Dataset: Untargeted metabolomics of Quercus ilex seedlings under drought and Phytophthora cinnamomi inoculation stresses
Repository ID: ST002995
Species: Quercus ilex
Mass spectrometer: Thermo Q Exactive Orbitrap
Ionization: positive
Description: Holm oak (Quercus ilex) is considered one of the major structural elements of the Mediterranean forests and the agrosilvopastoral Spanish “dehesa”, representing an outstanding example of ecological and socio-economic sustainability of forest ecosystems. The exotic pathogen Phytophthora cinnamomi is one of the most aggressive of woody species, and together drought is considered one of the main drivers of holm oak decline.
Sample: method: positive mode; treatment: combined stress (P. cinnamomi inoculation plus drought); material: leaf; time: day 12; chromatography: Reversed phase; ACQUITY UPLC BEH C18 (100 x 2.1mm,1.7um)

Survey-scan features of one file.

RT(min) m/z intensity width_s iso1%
7.27 201.148 1.1e6 6 -
7.27 81.070 1.1e6 5 -
7.27 513.266 1.0e6 11 -
7.27 115.039 9.7e5 5 -
7.29 293.136 7.6e6 5 15
7.29 221.153 6.6e6 4 14
7.29 351.141 5.7e6 4 19
7.29 399.271 4.3e6 4 -
7.29 253.143 3.8e6 5 12
7.29 279.156 2.1e6 3 -
7.29 271.154 2.1e6 5 -
7.29 243.135 2.0e6 3 -
7.29 235.132 1.4e6 5 -
7.29 329.159 1.4e6 6 -
7.29 345.299 1.3e6 7 -
7.29 641.314 1.0e6 7 38
7.30 209.114 7.8e6 3 10
7.30 193.120 4.5e6 5 11
7.30 187.133 3.7e6 4 -
7.30 109.101 3.4e6 5 -
7.30 169.122 2.6e6 4 -
7.30 267.193 2.1e6 3 -
7.30 135.080 1.9e6 6 -
7.30 237.148 1.9e6 4 -
7.30 423.235 1.4e6 4 -
7.30 575.281 1.4e6 4 30
7.30 227.200 1.0e6 3 -
7.31 123.044 7.4e6 3 -
7.31 224.128 2.4e6 3 -
7.31 575.245 2.2e6 3 -
7.31 105.033 1.3e6 4 -
7.31 605.256 1.2e6 5 -
7.31 389.180 9.3e5 4 -
7.31 553.261 9.1e5 8 -
7.33 543.240 9.5e6 5 27
7.33 635.303 1.1e6 4 36
7.33 613.321 1.1e6 3 39
7.34 327.159 5.2e6 4 -
7.34 362.196 3.9e6 4 -
7.34 345.169 3.8e6 4 -
7.34 265.104 2.4e6 3 -
7.34 679.329 2.4e6 3 34
7.34 137.059 1.7e6 5 -
7.34 252.157 1.6e6 3 -
7.34 223.169 1.4e6 4 -
7.34 239.200 1.4e6 4 -
7.34 657.347 1.3e6 3 -
7.34 309.203 1.2e6 5 -
7.34 230.175 1.1e6 4 -
7.34 618.293 1.1e6 3 -
7.34 490.204 1.1e6 5 -
7.34 212.164 9.4e5 3 -
7.35 441.245 2.7e6 6 24
7.35 547.214 1.2e6 3 -
7.37 644.950 1.5e6 3 81
7.37 253.177 1.0e6 6 -
7.38 525.230 4.6e6 4 26
7.38 555.277 2.7e6 6 27
7.40 203.179 3.4e6 7 17
7.40 237.184 3.1e6 4 16
7.40 259.166 1.7e6 3 -
7.40 268.188 1.2e6 4 -
7.40 173.132 9.6e5 8 -
7.41 343.284 4.5e6 4 23
7.41 363.310 3.4e6 5 -
7.41 449.237 2.4e6 4 -
7.41 545.235 2.0e6 4 29
7.41 515.224 1.8e6 4 -
7.41 307.263 1.7e6 4 -
7.41 325.273 1.7e6 4 -
7.41 361.294 1.6e6 4 -
7.41 289.252 1.4e6 4 -
7.41 214.180 1.2e6 4 -
7.42 466.264 3.9e6 4 -
7.42 637.154 3.4e6 3 29
7.42 659.136 2.5e6 3 38
7.42 244.096 2.3e6 4 -
7.42 317.195 2.0e6 4 -
7.42 339.177 1.4e6 5 -
7.42 249.109 1.4e6 4 -
7.42 581.256 1.3e6 4 -
7.44 193.158 3.6e6 4 14
7.44 211.169 3.3e6 4 -
7.44 175.148 2.1e6 7 14
7.44 572.269 2.0e6 3 -
7.44 223.169 1.8e6 4 -
7.44 246.206 1.6e6 3 -
7.44 507.221 1.5e6 5 -
7.44 245.151 1.0e6 3 -
7.44 191.164 1.0e6 3 -
7.45 251.161 8.1e6 4 14
7.45 213.146 4.6e6 4 -
7.45 279.193 3.4e6 5 16
7.45 231.135 3.3e6 5 14
7.45 257.211 1.4e6 4 -
7.45 371.276 1.0e6 3 -
7.46 291.120 1.7e6 4 -
7.46 447.219 1.3e6 4 -
7.48 439.193 6.5e6 5 20
7.48 177.163 5.0e6 4 14
7.48 195.174 3.0e6 4 -
7.48 623.230 1.1e6 2 -
7.48 601.248 9.7e5 3 -
7.49 238.177 3.1e6 3 -
7.49 701.492 2.6e6 4 76
7.49 216.195 2.1e6 3 -
7.49 679.510 1.2e6 3 78
7.49 690.502 1.2e6 4 84
7.51 441.209 1.3e6 7 25
7.52 231.099 5.1e6 4 14
7.52 441.245 1.8e6 6 23
7.52 542.259 1.7e6 4 -
7.53 439.229 3.3e6 7 25
7.53 541.225 1.9e6 3 -
7.53 494.235 1.4e6 4 -
7.53 453.209 1.4e6 4 -
7.56 261.146 2.1e6 7 15
7.56 239.164 1.8e6 7 -
7.57 149.023 7.5e6 3 9
7.57 223.096 7.0e6 3 13
7.57 125.986 6.9e6 50 -
7.57 545.328 3.4e6 3 24
7.57 163.039 2.0e6 3 -
7.57 181.049 1.9e6 3 -
7.57 268.154 1.1e6 3 -
7.57 341.266 1.0e6 4 -
7.59 381.260 1.6e6 36 26
7.60 758.034 2.9e6 5 101
7.60 307.263 2.2e6 6 22
7.60 413.214 1.2e6 10 -
7.60 736.053 1.1e6 4 90
7.60 747.044 1.1e6 4 103
7.60 325.273 1.0e6 7 -
7.61 293.172 9.0e6 4 16
7.61 193.158 4.5e6 6 13
7.61 233.151 3.5e6 4 -
7.61 235.169 2.3e6 5 14
7.61 339.177 1.9e6 6 18
7.61 267.194 1.2e6 5 -
7.61 253.179 1.2e6 4 -
7.61 361.294 1.1e6 13 24
7.63 203.179 6.7e6 4 17
7.63 585.193 4.3e6 4 29
7.63 423.235 3.9e6 4 24
7.63 239.200 2.0e6 5 -
7.63 563.211 1.4e6 3 -
7.63 580.238 1.3e6 3 -
7.64 199.133 7.3e6 4 -
7.64 221.190 3.6e6 5 17
7.64 213.148 2.2e6 4 -
7.64 147.117 2.0e6 5 -
7.64 522.290 1.2e6 6 28
7.66 175.148 2.0e6 6 -
7.66 201.163 1.6e6 5 -
7.66 393.188 1.5e6 4 -
7.67 683.266 3.7e6 3 35
7.67 529.262 2.5e6 4 -
7.67 678.311 1.5e6 3 -
7.67 350.119 1.2e6 3 -
7.67 661.284 1.2e6 3 -
7.67 541.297 9.5e5 5 -
7.67 433.206 9.4e5 6 -
7.67 425.250 9.3e5 13 25
7.67 575.282 9.2e5 8 38
7.68 263.164 6.8e6 4 17
7.68 195.174 3.4e6 4 -
7.68 177.163 3.0e6 4 -
7.68 213.184 2.0e6 4 -
7.68 272.222 9.9e5 7 -
7.68 269.208 9.3e5 3 -
7.70 515.284 9.3e6 3 29
7.70 532.311 7.3e6 3 31
7.70 277.119 7.2e6 4 28
7.70 545.329 4.8e6 4 31
7.70 327.143 3.8e6 3 -
7.70 497.274 2.7e6 3 27
7.70 165.091 2.4e6 4 -
7.70 814.576 2.4e6 4 91
7.70 625.318 2.0e6 4 33
7.70 377.180 1.9e6 3 -
7.70 523.347 1.6e6 4 -
7.70 183.138 1.5e6 4 -
7.70 197.117 1.3e6 4 -
7.70 599.236 1.1e6 4 -
7.70 803.585 9.2e5 4 100
7.71 180.136 6.6e6 4 -
7.71 249.146 2.1e6 5 -
7.71 517.204 1.9e6 3 -
7.71 227.164 1.7e6 5 -
7.71 163.039 1.0e6 5 -
7.74 223.130 1.2e6 3 -
7.74 438.211 1.2e6 3 -
7.75 277.177 5.3e6 8 15
7.75 139.054 1.4e6 247 -
7.75 519.183 1.0e6 3 -
7.76 233.151 5.7e6 4 14
7.76 175.148 2.9e6 4 -
7.78 499.214 6.6e6 4 25
7.78 459.219 1.4e6 3 -
7.78 541.224 1.1e6 3 -
